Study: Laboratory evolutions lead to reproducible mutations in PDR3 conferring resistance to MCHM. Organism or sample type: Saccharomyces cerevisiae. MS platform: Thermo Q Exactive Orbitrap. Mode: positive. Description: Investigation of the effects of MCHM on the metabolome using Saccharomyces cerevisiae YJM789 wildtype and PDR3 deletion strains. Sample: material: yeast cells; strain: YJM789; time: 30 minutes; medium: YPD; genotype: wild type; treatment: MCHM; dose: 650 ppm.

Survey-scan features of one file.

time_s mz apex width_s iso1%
6 351.178 7.4e4 5 -
6 443.226 6.7e4 6 -
6 341.158 6.3e4 6 -
9 367.173 6.0e4 6 -
9 64.018 8.2e4 6 -
9 323.147 5.5e4 7 -
10 708.512 1.2e6 3 52
10 399.251 1.2e6 3 20
10 680.481 7.0e5 3 -
10 663.454 5.8e5 3 -
10 444.309 3.8e5 2 -
11 338.342 1.9e6 3 -
11 228.196 1.5e6 3 -
11 210.170 1.4e6 2 -
11 226.180 1.3e6 2 -
11 296.243 1.2e6 2 -
11 398.241 3.7e5 3 -
11 198.186 2.5e5 5 -
12 415.212 2.2e6 3 27
12 137.108 1.4e6 2 -
12 130.123 1.3e6 4 -
12 437.194 1.2e6 3 -
12 328.233 6.8e5 5 -
12 326.254 5.0e5 3 -
12 453.168 4.9e5 4 -
12 498.328 3.4e5 3 -
12 586.380 3.1e5 6 -
12 540.447 2.7e5 6 -
12 89.060 2.2e5 3 -
12 237.170 1.5e5 7 -
13 197.129 2.1e6 2 -
13 123.092 2.0e6 2 -
13 166.087 1.8e6 2 -
13 240.144 1.3e6 4 -
13 270.191 1.3e6 3 -
13 167.118 6.8e5 2 -
13 244.191 6.5e5 5 -
13 349.184 5.5e5 6 -
13 212.149 5.3e5 5 -
13 129.103 4.4e5 5 -
13 154.086 4.3e5 2 -
13 372.259 3.6e5 6 -
13 130.087 2.9e5 12 -
13 298.186 2.4e5 6 -
13 136.076 2.1e5 3 -
13 61.042 1.5e5 12 -
13 344.228 2.3e6 5 -
13 169.097 2.1e6 3 -
13 300.202 2.0e6 5 -
13 132.066 1.9e6 4 -
13 388.254 1.8e6 5 -
13 239.149 1.7e6 5 11
13 256.176 1.4e6 5 -
13 432.281 1.3e6 5 -
13 125.071 9.1e5 4 -
13 110.021 7.8e5 4 -
13 305.157 7.5e5 6 -
13 90.056 6.2e5 12 -
13 161.092 5.6e5 3 -
13 283.175 4.8e5 4 -
13 217.064 4.4e5 2 -
13 316.130 4.3e5 2 -
13 393.210 4.2e5 6 -
13 148.061 4.2e5 14 -
13 144.102 3.8e5 6 -
13 340.187 3.5e5 3 -
13 157.097 3.1e5 6 -
13 90.507 2.8e5 3 -
13 485.260 2.7e5 2 -
13 112.021 2.5e5 4 -
13 225.087 2.4e5 3 -
13 173.202 1.8e5 6 -
13 134.045 1.8e5 13 -
13 365.158 1.8e5 10 -
16 165.066 2.2e5 4 -
16 69.046 7.9e4 15 -
17 199.108 1.3e6 5 -
17 188.074 3.3e5 4 -
17 162.066 2.7e5 3 -
17 104.071 1.7e5 5 -
17 125.037 1.6e5 3 -
17 107.967 1.3e5 3 -
17 272.259 1.3e5 18 -
17 130.044 1.1e5 5 -
17 196.108 1.3e6 3 -
17 143.082 4.3e5 4 -
17 183.113 3.5e5 4 -
17 137.071 3.2e5 4 -
17 127.087 2.2e5 6 -
17 459.220 1.5e5 7 -
17 399.199 1.4e5 6 -
17 383.168 1.1e5 7 -
17 477.231 1.1e5 5 -
18 229.119 1.6e6 7 11
18 173.129 1.2e6 5 9
18 437.194 7.4e5 8 31
18 195.111 3.7e5 4 -
18 174.014 3.2e5 7 -
18 242.100 2.7e5 3 -
18 471.220 2.3e5 9 -
18 397.184 2.1e5 6 -
18 138.078 1.9e5 12 -
18 283.127 1.9e5 8 -
18 385.184 1.8e5 7 -
18 176.092 1.8e5 10 -
18 336.117 1.8e5 8 -
18 131.047 1.7e5 3 -
18 443.226 1.6e5 9 -
18 455.226 1.6e5 8 -
18 345.153 1.5e5 8 -
18 441.210 1.5e5 12 -
18 341.157 1.4e5 6 -
18 381.189 1.4e5 26 -
18 201.124 1.4e5 5 -
18 247.075 1.3e5 6 -
18 190.958 1.3e5 36 -
18 383.204 1.3e5 25 -
18 369.225 1.3e5 27 -
18 387.199 9.8e4 9 -
18 172.061 9.1e4 6 -
18 275.278 9.0e4 16 -
18 367.209 8.0e4 4 -
19 550.629 9.4e5 3 39
19 84.045 7.5e5 6 -
19 211.108 5.4e5 6 -
19 205.962 2.7e5 5 -
19 201.033 2.2e5 6 -
19 322.138 1.7e5 7 -
19 403.194 1.4e5 6 -
19 415.194 1.3e5 7 -
19 188.958 1.2e5 27 -
19 411.199 1.2e5 8 -
19 413.179 1.1e5 8 -
19 423.199 1.1e5 4 -
19 419.190 1.0e5 6 -
19 270.316 9.7e4 21 -
19 269.111 9.7e4 3 -
19 375.345 9.4e4 11 -
19 395.204 9.2e4 5 -
19 401.179 8.6e4 5 -
20 144.066 1.7e6 6 7
20 239.100 6.9e5 6 -
20 125.083 6.3e5 10 -
20 525.304 4.1e5 22 29
20 523.325 3.1e5 9 37
20 189.988 2.5e5 5 -
20 159.113 2.2e5 4 -
20 258.077 1.9e5 6 -
20 569.382 1.7e5 6 -
20 397.220 1.2e5 14 -
20 211.069 1.2e5 4 -
20 245.059 1.1e5 9 -
20 439.231 1.1e5 6 -
20 114.067 1.0e5 27 -
20 712.396 9.8e4 9 -
20 371.168 9.0e4 4 -
20 355.173 8.3e4 6 -
20 116.082 7.6e4 10 -
21 280.137 1.2e6 3 -
21 170.093 5.4e5 4 -
21 190.071 5.0e5 9 -
21 102.056 3.0e5 5 -
21 120.066 1.6e5 6 -
21 362.169 1.5e5 5 -
21 254.112 1.4e5 15 -
21 499.252 1.3e5 8 -
21 581.257 1.3e5 26 -
21 127.051 1.2e5 11 -
21 380.179 1.2e5 4 -
21 249.054 1.2e5 11 -
21 203.103 1.2e5 9 -
21 467.262 1.1e5 6 -
21 367.173 1.0e5 6 -
21 580.390 9.7e4 6 -
21 427.231 9.5e4 5 -
21 373.351 9.4e4 6 -
21 369.429 8.5e4 6 -
21 115.087 7.6e4 6 -
21 185.092 1.9e6 4 -
21 284.331 1.2e6 8 -
21 228.135 1.0e6 6 -
21 162.076 8.4e5 5 -
21 133.061 3.2e5 6 -
21 215.103 1.5e5 10 -
21 187.108 1.2e5 4 -
21 314.342 1.1e5 14 -
21 112.051 1.1e5 12 -
21 152.949 9.8e4 22 -
21 191.978 8.9e4 16 -
21 438.270 7.4e4 4 -
21 314.171 7.4e4 4 -
22 217.119 5.8e5 7 -
22 213.087 4.8e5 6 -
22 262.119 2.4e5 6 -
22 189.087 1.6e5 4 -
22 200.103 1.5e5 6 -
22 257.051 1.5e5 4 -
22 236.096 1.3e5 7 -
22 260.067 1.1e5 3 -
22 406.244 1.1e5 44 -
